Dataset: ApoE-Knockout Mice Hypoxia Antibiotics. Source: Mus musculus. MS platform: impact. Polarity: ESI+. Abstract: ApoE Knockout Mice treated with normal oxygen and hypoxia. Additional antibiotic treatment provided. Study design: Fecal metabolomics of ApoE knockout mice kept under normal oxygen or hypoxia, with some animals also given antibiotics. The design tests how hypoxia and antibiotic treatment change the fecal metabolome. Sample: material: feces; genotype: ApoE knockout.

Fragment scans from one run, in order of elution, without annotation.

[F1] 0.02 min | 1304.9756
mz	Abundance
602.660	7.8
683.951	28.0
684.941	4.4
685.867	4.4
685.949	5.8
686.968	6.0
701.799	6.4
701.962	100.0
702.808	4.0
702.853	5.2
702.923	7.8
702.973	26.0
703.956	71.6
704.868	6.0
704.961	11.1
711.951	14.3
713.958	8.7
925.876	6.8
1304.995	12.7

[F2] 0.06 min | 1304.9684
mz	Abundance
132.987	5.5
133.990	5.3
602.023	5.8
622.023	3.4
676.623	5.8
681.968	16.9
683.945	17.5
684.950	4.3
685.955	13.3
701.557	5.6
701.813	3.7
701.960	100.0
702.912	5.5
702.957	9.0
703.825	5.8
703.958	33.1
704.963	5.8
705.974	9.3
711.955	8.5
714.972	4.8
1304.975	15.4

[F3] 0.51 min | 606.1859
mz	Abundance
126.079	12.6
128.045	13.3
141.017	14.2
154.058	4.6
159.029	4.7
172.071	100.0
173.075	6.1
217.117	3.9
348.103	65.2
349.105	15.2
350.110	6.0

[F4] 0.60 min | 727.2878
mz	Abundance
121.028	18.1
126.055	7.6
138.053	8.4
150.056	7.9
167.034	25.0
179.036	11.9
186.076	20.0
196.058	10.3
197.044	28.9
204.085	27.4
215.054	8.7
217.118	100.0
218.121	9.7
256.080	14.0
274.092	86.3
275.095	16.7
292.101	33.0
300.154	13.1
318.164	10.6
470.221	7.3
506.243	27.8
507.247	7.4

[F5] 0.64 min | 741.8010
mz	Abundance
126.056	19.7
138.056	32.4
167.034	30.7
186.076	11.1
196.061	15.4
197.043	19.7
200.141	11.4
204.088	25.0
210.125	14.9
214.070	14.0
215.050	13.6
228.131	16.5
245.109	18.0
256.077	11.8
274.091	100.0
275.094	20.0
292.099	17.7
311.172	14.0
366.136	16.4
377.200	11.0
517.263	12.4
535.272	31.2

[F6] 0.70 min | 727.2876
mz	Abundance
121.029	14.3
126.054	17.6
138.052	16.8
151.039	10.7
167.034	30.2
172.060	10.3
179.034	14.7
186.075	19.0
196.063	10.6
197.045	20.4
204.086	39.6
232.079	16.0
256.081	20.5
274.092	100.0
275.091	10.6
292.102	25.1
300.120	29.4
366.136	13.9
399.187	29.6
417.195	15.4
495.178	10.9
506.246	19.2

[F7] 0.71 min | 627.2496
mz	Abundance
121.028	21.7
126.054	35.9
138.056	16.3
144.065	18.3
161.091	13.4
166.049	10.4
167.033	37.0
172.062	10.0
179.032	19.1
186.075	26.8
189.086	19.6
196.060	20.7
197.043	27.5
204.087	54.0
205.090	11.2
214.071	14.3
215.053	12.1
256.081	13.5
274.092	100.0
292.102	20.7
306.165	13.0
624.031	23.5

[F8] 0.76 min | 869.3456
mz	Abundance
121.028	7.7
126.053	8.3
167.032	18.0
179.033	11.4
186.075	13.6
196.061	8.8
197.046	19.4
204.087	21.0
214.072	7.4
215.054	7.5
217.116	12.5
256.082	11.8
274.092	100.0
275.095	14.1
292.102	26.6
366.137	8.6
555.242	16.9
573.251	21.5
574.258	10.5
603.296	12.7
789.357	32.5
790.361	9.8

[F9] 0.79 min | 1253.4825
mz	Abundance
126.055	15.2
138.056	14.0
168.066	14.4
186.076	40.5
189.088	18.0
204.086	96.0
205.087	13.7
274.091	100.0
275.096	7.5
292.101	71.3
293.105	7.2
306.164	43.5
366.138	25.0
495.180	55.6
496.183	16.9
509.244	28.0
657.231	20.3
800.334	20.6
801.336	11.5
948.330	12.8
962.389	9.2
1253.487	11.3

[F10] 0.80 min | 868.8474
mz	Abundance
126.058	13.0
138.055	14.8
167.034	23.9
172.068	12.3
186.075	15.7
197.047	19.9
199.107	18.4
204.086	33.5
217.118	11.9
232.087	11.1
256.079	11.7
274.091	100.0
275.096	16.8
292.104	35.3
318.165	10.1
348.100	21.6
366.137	14.4
537.230	13.2
555.239	18.9
573.249	16.8
603.293	13.0
789.363	37.4

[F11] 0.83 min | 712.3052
mz	Abundance
121.030	12.8
126.054	11.4
138.057	22.3
144.067	12.8
150.056	13.7
166.050	9.9
167.034	22.2
179.034	22.0
186.076	11.0
196.062	12.7
197.043	29.3
204.087	20.6
214.071	11.2
215.056	11.6
232.081	10.4
256.080	10.5
274.093	100.0
292.103	28.2
476.281	44.4
477.288	13.4
679.362	66.5
680.362	23.1

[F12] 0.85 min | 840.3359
mz	Abundance
121.031	8.3
138.055	9.6
167.035	23.2
168.066	8.5
179.036	10.9
184.062	9.8
186.077	13.7
197.043	12.8
204.084	16.2
215.057	9.6
217.117	18.9
256.081	18.4
274.091	100.0
275.095	12.0
292.104	22.0
310.138	8.2
366.140	11.9
498.216	20.8
516.225	10.9
622.020	13.0
732.340	27.0
733.335	8.7

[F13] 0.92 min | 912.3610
mz	Abundance
126.053	6.6
144.067	6.8
167.034	12.8
179.035	7.1
186.074	7.9
197.044	11.8
204.087	15.5
214.070	7.1
215.057	10.1
217.117	10.9
256.080	7.6
274.092	100.0
275.094	12.0
292.101	31.9
293.105	7.7
603.293	10.1
642.273	16.9
643.279	5.5
660.282	26.4
661.286	8.6
876.391	29.6
877.397	10.6

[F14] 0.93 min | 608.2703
mz	Abundance
103.040	28.4
116.072	35.2
121.027	52.3
126.055	19.5
144.067	20.3
148.038	22.6
167.034	36.8
168.063	21.1
185.092	35.4
186.079	27.0
197.044	45.4
204.087	43.7
213.087	21.8
214.071	22.4
230.111	28.2
256.081	27.6
274.090	100.0
292.103	39.3
313.149	27.0
325.186	46.0
327.169	22.0
444.244	40.6

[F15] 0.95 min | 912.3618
mz	Abundance
121.027	5.5
167.034	14.6
179.034	7.6
186.076	10.5
196.060	6.1
197.045	12.2
204.087	12.1
215.057	6.2
217.117	5.5
256.081	8.6
274.091	100.0
275.094	13.4
292.102	22.5
369.178	5.4
603.301	10.1
624.263	6.2
642.271	11.1
660.282	25.7
661.286	7.7
876.396	27.2
877.391	11.0
878.393	4.5

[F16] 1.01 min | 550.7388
mz	Abundance
121.026	14.6
126.056	43.5
138.056	15.6
140.072	19.6
144.064	16.4
150.050	14.9
167.034	13.5
179.037	13.5
183.120	14.3
186.076	19.9
196.062	20.2
197.046	15.4
204.087	25.2
212.103	24.4
214.070	13.3
215.138	100.0
216.143	21.0
238.063	13.3
274.093	29.2
292.098	17.0
426.227	14.9
427.222	15.4

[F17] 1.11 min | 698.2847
mz	Abundance
121.029	32.0
126.054	21.6
138.057	17.6
166.054	16.6
167.034	42.6
178.050	24.1
179.034	23.0
186.074	20.6
187.143	20.4
197.044	36.1
204.086	43.4
214.070	20.0
215.056	16.8
216.094	26.7
232.079	13.0
234.109	27.8
238.070	19.2
274.091	100.0
275.094	16.8
292.100	44.7
366.133	17.1
448.241	28.5

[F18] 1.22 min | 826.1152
mz	Abundance
138.056	4.2
146.060	6.3
188.070	50.2
189.069	5.2
205.097	14.1
274.105	5.3
292.095	3.6
350.126	3.2
539.981	4.0
622.030	100.0
623.032	20.2
808.298	3.3

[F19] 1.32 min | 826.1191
mz	Abundance
121.033	3.5
144.064	4.7
146.061	12.7
159.091	3.9
168.061	3.2
179.040	4.9
188.070	38.6
189.073	10.6
204.091	5.6
205.096	21.9
274.096	4.3
334.152	3.6
349.106	3.9
524.387	3.9
621.903	5.1
622.029	100.0
622.453	3.6
623.031	18.7
624.021	3.4
710.563	3.2

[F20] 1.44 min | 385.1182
mz	Abundance
95.047	9.1
96.053	11.3
101.063	8.9
106.066	9.1
112.051	59.4
114.032	8.5
114.058	8.2
119.060	11.7
120.043	13.5
147.056	76.6
148.050	10.6
158.012	8.2
189.059	8.2
190.029	12.8
190.062	100.0
191.067	10.4
197.984	11.3
223.121	11.3
224.047	13.7
225.057	14.1
231.019	8.2
242.055	10.2

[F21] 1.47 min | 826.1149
mz	Abundance
146.060	6.5
159.093	3.4
188.070	44.7
189.073	6.8
204.085	4.6
205.097	17.6
540.010	5.0
622.030	100.0
623.034	18.0
624.035	8.1

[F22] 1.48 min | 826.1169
mz	Abundance
138.054	3.2
146.060	4.5
186.072	3.3
188.070	40.2
189.073	9.2
204.091	4.3
205.096	24.1
540.009	4.3
622.028	100.0
623.034	23.2

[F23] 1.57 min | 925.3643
mz	Abundance
106.065	11.5
126.054	8.7
151.087	7.9
160.044	11.1
174.058	12.0
175.086	16.5
186.077	13.7
189.070	13.1
204.086	28.8
274.092	37.8
279.115	10.5
292.105	21.4
306.165	12.1
307.111	31.2
316.149	8.0
324.137	100.0
325.139	20.7
368.127	30.6
495.181	19.0
534.275	48.8
535.277	18.6
737.354	9.1

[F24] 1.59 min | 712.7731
mz	Abundance
121.028	17.3
126.054	16.2
138.054	25.0
151.039	25.1
167.033	23.5
179.033	65.2
187.082	18.4
197.043	23.1
204.086	43.2
214.071	17.1
219.134	42.8
274.091	100.0
275.095	31.8
292.105	27.8
300.120	21.4
316.101	84.9
317.106	19.0
324.135	25.5
366.142	18.6
368.121	17.1
435.212	32.4
537.187	22.2

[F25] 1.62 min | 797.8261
mz	Abundance
121.029	16.4
126.056	14.0
138.054	13.3
167.034	25.6
168.066	12.9
179.033	33.7
182.044	11.8
186.077	26.3
196.059	15.8
197.044	24.1
204.087	33.5
215.056	16.3
229.117	12.1
256.083	17.2
274.092	100.0
292.102	20.6
316.103	32.0
399.186	16.3
400.186	11.6
417.196	13.2
516.266	24.0
605.308	24.6

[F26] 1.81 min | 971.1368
mz	Abundance
106.065	17.8
160.043	10.9
174.055	12.3
192.048	17.1
211.071	3.9
333.090	3.4
350.116	25.4
351.119	4.8
622.029	100.0
623.031	12.8

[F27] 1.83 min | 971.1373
mz	Abundance
106.065	23.0
160.042	13.3
174.055	13.2
192.047	19.1
211.070	3.1
333.089	3.2
350.116	30.5
351.118	5.4
622.028	100.0
623.031	15.7
624.031	3.3

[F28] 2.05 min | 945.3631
mz	Abundance
160.043	100.0
161.045	9.1
162.039	4.2
191.081	13.1
337.251	5.0
350.115	46.5
351.118	9.9
352.115	3.6
462.267	35.5
463.270	9.5
464.265	3.1
480.277	12.8
481.277	3.4
498.286	8.8

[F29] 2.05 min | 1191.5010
mz	Abundance
337.252	9.8
338.255	4.4
462.267	100.0
463.269	30.3
464.267	5.8
480.277	68.5
481.280	20.1
482.279	6.3
498.288	61.8
499.290	16.3
500.289	5.8
516.297	10.5
517.301	3.5
1013.576	11.8
1014.580	6.4
1015.583	4.3
1031.586	11.3
1032.590	7.3
1033.590	4.0
1093.532	3.4
1111.547	9.8
1112.549	3.7

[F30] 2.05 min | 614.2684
mz	Abundance
126.021	13.0
199.147	4.7
208.064	10.5
209.131	4.3
213.164	4.7
227.143	9.2
227.178	3.7
319.242	12.6
320.243	4.4
337.251	43.2
338.256	11.0
352.154	3.4
462.266	100.0
463.269	28.7
464.267	8.2
480.276	16.6
481.278	4.0
498.285	5.5

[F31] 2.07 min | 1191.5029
mz	Abundance
337.250	14.4
338.258	4.8
462.267	100.0
463.271	27.0
464.267	6.4
480.276	83.8
481.280	22.8
482.281	8.8
498.286	54.6
499.289	13.6
500.288	5.4
516.297	13.5
517.301	4.9
1013.577	9.7
1014.577	7.4
1015.578	3.9
1031.583	15.5
1032.595	5.1
1111.546	6.2
1112.552	4.0
1113.553	3.4

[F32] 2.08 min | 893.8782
mz	Abundance
227.143	6.1
245.130	7.3
256.083	5.2
261.155	5.3
299.193	5.3
315.169	6.1
319.234	10.9
337.254	26.0
338.253	8.6
345.200	4.9
375.149	5.4
376.230	6.2
462.266	100.0
463.268	27.8
464.266	17.5
478.268	4.8
480.277	42.5
481.282	17.7
482.275	7.4
498.288	20.1
500.286	5.4
517.206	6.0

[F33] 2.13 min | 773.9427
mz	Abundance
126.021	68.1
159.118	7.7
161.134	5.0
175.149	4.7
208.064	8.4
213.163	4.4
314.138	4.8
319.242	10.4
337.251	36.8
338.256	10.5
355.263	23.2
356.266	6.0
373.273	5.3
462.265	74.2
463.268	20.7
464.268	6.3
480.276	100.0
481.279	36.7
482.276	11.7
483.276	5.1
498.283	11.1
499.290	4.4

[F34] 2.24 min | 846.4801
mz	Abundance
126.021	4.2
209.133	3.1
211.112	4.0
227.142	5.4
267.174	13.6
285.183	5.5
319.240	5.9
331.189	10.3
332.194	3.1
337.251	29.6
338.255	5.2
462.266	100.0
463.269	25.5
464.269	9.7
480.276	25.8
481.281	7.2
498.284	10.8

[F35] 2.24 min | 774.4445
mz	Abundance
126.022	4.3
208.061	9.5
209.133	8.4
213.092	4.5
227.141	8.4
227.177	6.9
299.140	6.9
319.239	6.6
337.252	34.7
338.254	12.4
355.263	6.6
457.153	4.1
462.266	100.0
463.269	32.6
464.265	10.9
465.285	4.1
475.166	4.2
480.273	29.3
481.280	13.7
498.288	9.2
499.283	4.4
570.217	4.2

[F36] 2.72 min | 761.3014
mz	Abundance
143.086	3.4
147.120	5.1
165.091	3.6
184.073	35.2
271.136	3.6
283.137	4.1
299.138	100.0
300.141	17.8
457.162	5.5
458.167	3.5
475.169	52.2
476.170	10.8
478.193	3.1
538.152	4.2
582.393	3.2
583.257	6.9
759.287	3.3
759.389	3.6

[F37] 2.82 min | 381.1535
mz	Abundance
141.020	17.2
198.117	15.8
202.124	46.6
211.089	17.9
212.094	21.0
212.126	16.5
225.101	24.7
225.139	21.9
226.110	16.1
227.117	30.3
231.117	16.3
239.115	16.1
240.124	17.0
253.137	21.3
259.109	14.7
263.126	20.4
269.128	48.0
285.128	18.6
286.124	14.5
287.136	15.6
299.137	100.0
300.144	25.6

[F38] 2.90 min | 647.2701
mz	Abundance
162.088	11.4
187.146	7.4
190.092	7.8
205.098	9.8
207.113	8.7
225.181	7.4
249.170	7.6
255.116	15.5
256.113	9.9
281.123	9.7
285.123	11.5
299.139	100.0
300.142	23.3
301.123	28.9
313.118	9.9
327.133	16.1
328.136	7.6
329.150	12.4
413.170	7.9
441.169	15.0
443.183	14.1
647.270	25.0

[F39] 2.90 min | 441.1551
mz	Abundance
123.118	18.1
126.981	23.2
141.002	17.8
144.957	17.0
146.973	19.5
162.971	26.1
165.034	22.2
174.969	38.0
176.988	19.3
177.036	18.1
179.052	59.8
187.006	20.8
195.046	48.6
197.062	68.3
215.057	18.3
263.110	25.1
265.088	32.4
265.125	100.0
266.130	19.1
283.135	63.5
307.133	16.2
325.145	38.0

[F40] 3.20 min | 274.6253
mz	Abundance
86.098	17.6
104.106	29.8
109.102	16.0
124.999	49.8
136.933	13.3
162.944	13.5
164.983	13.2
170.914	28.9
178.918	18.7
180.959	13.5
184.073	50.5
188.923	26.2
190.962	17.7
196.928	74.8
206.930	30.3
214.940	100.0
216.980	22.1
232.953	24.0
237.992	59.6
252.955	32.9
256.003	90.6
270.968	22.6

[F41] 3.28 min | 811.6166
mz	Abundance
86.096	3.5
98.986	3.7
104.107	50.3
105.090	3.7
105.109	5.8
184.073	100.0
258.111	6.4
262.113	3.5
318.300	6.9
319.103	3.6
341.160	4.0
378.250	3.9
417.239	5.7
477.303	3.6
477.318	7.3
482.321	5.3
494.324	93.5
495.328	29.9
496.339	3.9
504.271	4.6
625.193	3.8
628.244	4.3

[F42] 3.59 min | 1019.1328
mz	Abundance
104.107	59.4
105.110	3.6
184.073	53.9
185.075	3.1
282.018	3.3
459.248	3.8
460.251	4.8
478.329	10.2
479.331	3.5
496.339	100.0
497.343	29.6
498.346	6.5
510.353	4.7
518.321	8.4
519.326	8.6
520.328	6.6
550.259	8.7
653.358	12.0
654.361	4.3
1019.130	16.8

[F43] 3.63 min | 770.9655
mz	Abundance
86.095	7.0
104.107	63.8
105.110	5.5
184.073	100.0
185.077	11.0
282.014	6.2
313.272	6.9
330.046	4.0
453.173	4.6
459.247	8.0
465.173	4.2
478.328	23.2
479.328	8.5
491.185	5.0
494.232	5.7
496.338	69.7
497.342	19.5
512.241	6.2
550.259	23.6
551.263	6.5
552.260	8.0
653.356	7.8

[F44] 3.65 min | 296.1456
mz	Abundance
104.107	20.2
124.998	12.8
170.911	11.9
178.917	13.9
180.934	18.7
184.074	28.4
185.076	13.2
188.927	23.2
194.939	13.2
196.932	23.0
206.932	20.8
214.941	93.5
216.976	19.1
228.984	15.4
232.948	37.1
237.992	42.9
240.957	13.5
252.957	18.7
255.000	11.9
256.001	100.0
270.970	16.9
274.014	31.7

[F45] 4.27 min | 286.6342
mz	Abundance
100.969	4.0
136.936	3.8
152.064	3.3
152.950	3.6
164.987	4.9
167.072	6.0
168.080	3.8
170.914	8.5
180.081	100.0
181.086	23.5
182.095	4.7
186.924	3.5
188.921	10.2
190.959	5.1
195.944	5.1
206.933	7.7
208.973	4.0
211.941	4.1
213.957	13.8
226.945	4.8
244.954	9.8
268.300	5.5

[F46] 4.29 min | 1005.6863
mz	Abundance
104.108	19.6
184.074	40.3
185.076	3.5
341.307	3.3
487.278	5.8
506.323	4.4
506.365	12.9
524.271	3.8
524.370	100.0
525.372	25.5
526.376	7.3
546.347	13.9
547.354	4.2

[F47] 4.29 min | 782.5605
mz	Abundance
86.095	12.0
101.075	5.6
104.107	8.5
146.980	13.8
149.129	4.7
158.857	5.7
184.073	100.0
185.075	7.3
262.094	5.3
269.188	5.0
274.085	5.3
316.143	4.8
403.164	5.1
487.280	7.4
524.367	8.3
545.834	6.1
546.344	7.0
577.510	5.4
579.289	5.4
646.278	6.6
723.487	4.8
782.553	8.5

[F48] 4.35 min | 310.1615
mz	Abundance
104.106	39.4
162.945	12.4
167.021	12.0
170.912	15.2
178.919	27.9
184.074	56.2
188.925	32.7
196.928	36.9
206.931	12.4
214.940	64.5
215.940	21.9
229.984	16.8
232.952	22.1
235.996	14.1
237.994	58.7
240.102	21.2
240.948	13.6
256.002	100.0
257.008	12.2
270.965	13.8
274.012	38.3
275.012	13.4

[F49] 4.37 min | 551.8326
mz	Abundance
104.108	6.2
125.003	11.9
184.074	100.0
185.078	5.8
186.076	3.1
236.110	3.0
258.105	4.0
265.250	3.9
361.992	3.8
369.333	3.9
506.358	7.8

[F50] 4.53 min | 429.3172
mz	Abundance
89.064	6.8
99.079	7.6
108.957	9.4
147.016	7.6
157.075	7.2
184.070	7.2
200.864	7.0
213.163	6.4
224.122	7.0
225.103	7.8
231.058	6.8
239.195	7.2
253.829	7.0
261.124	9.0
305.109	6.8
320.160	6.4
324.322	6.6
393.004	6.2
410.211	6.8
414.117	8.8
419.251	7.2
429.316	100.0

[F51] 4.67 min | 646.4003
mz	Abundance
165.093	3.2
199.022	15.1
469.364	100.0
470.368	33.8
471.370	7.9
646.399	9.3

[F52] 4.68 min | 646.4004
mz	Abundance
165.091	4.4
199.021	12.1
468.354	3.8
469.364	100.0
470.367	32.7
471.369	5.4
646.403	6.9

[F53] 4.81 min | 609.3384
mz	Abundance
98.984	7.7
131.081	6.3
165.090	5.0
166.092	8.2
177.132	6.9
184.075	30.5
213.128	6.7
252.252	6.7
258.106	4.8
307.158	9.0
426.398	5.2
461.213	6.3
464.783	7.1
467.526	9.4
473.261	7.1
607.369	6.5
609.340	100.0

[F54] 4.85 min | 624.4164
mz	Abundance
165.091	45.7
166.094	8.1
269.938	3.1
393.969	3.6
455.989	3.1
475.994	5.0
477.989	6.1
540.004	15.1
558.016	6.6
622.028	100.0

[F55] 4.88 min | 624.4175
mz	Abundance
165.091	9.5
393.970	4.0
455.986	3.5
475.994	4.6
477.990	7.3
540.005	16.4
558.018	5.7
622.029	100.0

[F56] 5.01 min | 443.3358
mz	Abundance
90.978	3.8
118.089	2.7
125.000	3.2
135.118	2.8
138.055	4.8
151.098	2.9
165.090	13.5
176.992	6.8
261.132	4.6
276.269	2.2
292.266	2.1
312.148	2.6
323.132	3.0
336.326	3.0
423.197	1.8
443.334	100.0

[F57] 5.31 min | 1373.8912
mz	Abundance
96.045	4.7
126.054	11.3
138.056	8.6
144.068	7.8
168.064	10.0
168.959	4.1
184.072	6.6
186.076	27.8
204.087	72.9
205.089	15.5
255.173	4.0
282.282	4.0
330.117	5.5
346.993	4.2
360.116	4.6
366.138	100.0
367.144	18.0
368.140	4.8
496.349	4.2
666.650	6.4
684.653	5.8
782.565	4.6

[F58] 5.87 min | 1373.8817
mz	Abundance
104.107	4.3
126.058	6.8
138.057	14.9
144.065	5.5
146.981	4.2
168.032	4.1
168.062	6.6
186.076	26.2
187.081	5.6
204.086	63.8
205.090	9.6
288.113	4.1
366.062	4.9
366.139	100.0
367.141	15.3
368.142	4.1
666.642	6.5
667.637	4.3
685.657	6.4
782.548	8.2
783.565	4.3
1171.674	4.2

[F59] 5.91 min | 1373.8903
mz	Abundance
84.046	3.8
126.054	10.3
127.056	3.8
138.055	6.2
139.057	3.7
144.070	6.7
168.068	4.0
176.034	3.9
186.077	29.9
187.077	6.1
204.086	64.4
205.087	15.2
282.281	4.8
330.102	4.5
366.138	100.0
367.092	4.5
367.141	14.2
683.634	4.0
685.657	4.5
782.559	7.8
783.558	8.4
808.571	4.8

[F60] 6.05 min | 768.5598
mz	Abundance
83.087	8.1
113.120	7.9
126.017	10.1
128.026	7.7
137.134	12.1
140.068	7.3
146.981	31.6
159.121	7.3
184.074	100.0
186.079	7.3
228.128	7.7
264.260	12.1
274.097	15.6
279.279	7.3
282.277	12.3
293.288	7.3
441.246	7.7
455.237	8.6
585.490	10.5
587.494	7.7
629.545	7.7
711.501	10.3

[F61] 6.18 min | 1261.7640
mz	Abundance
126.055	5.0
138.055	6.9
144.067	12.2
168.064	9.0
186.075	51.9
187.081	5.2
204.086	76.2
205.090	8.2
206.094	3.5
366.139	100.0
367.142	21.3
554.521	3.5
555.523	3.4
572.529	6.6

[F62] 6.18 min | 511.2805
mz	Abundance
123.106	8.1
125.000	8.3
133.104	10.4
142.939	100.0
144.935	8.3
147.106	10.4
148.003	6.5
160.950	11.2
178.963	8.9
184.077	9.6
185.080	8.1
207.190	8.9
266.282	8.1
284.206	9.4
436.260	8.3
508.577	13.5
509.587	6.0

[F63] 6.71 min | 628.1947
mz	Abundance
167.056	17.3
223.064	77.9
225.043	32.1
226.045	16.4
281.051	23.2
285.010	32.3
286.006	11.7
287.004	11.0
297.262	12.4
299.061	92.7
300.060	15.0
303.020	19.8
331.103	30.1
341.015	17.3
343.105	19.1
355.069	100.0
356.068	25.1
357.071	22.4
359.026	27.0
360.026	11.1
371.098	15.3
429.088	13.2
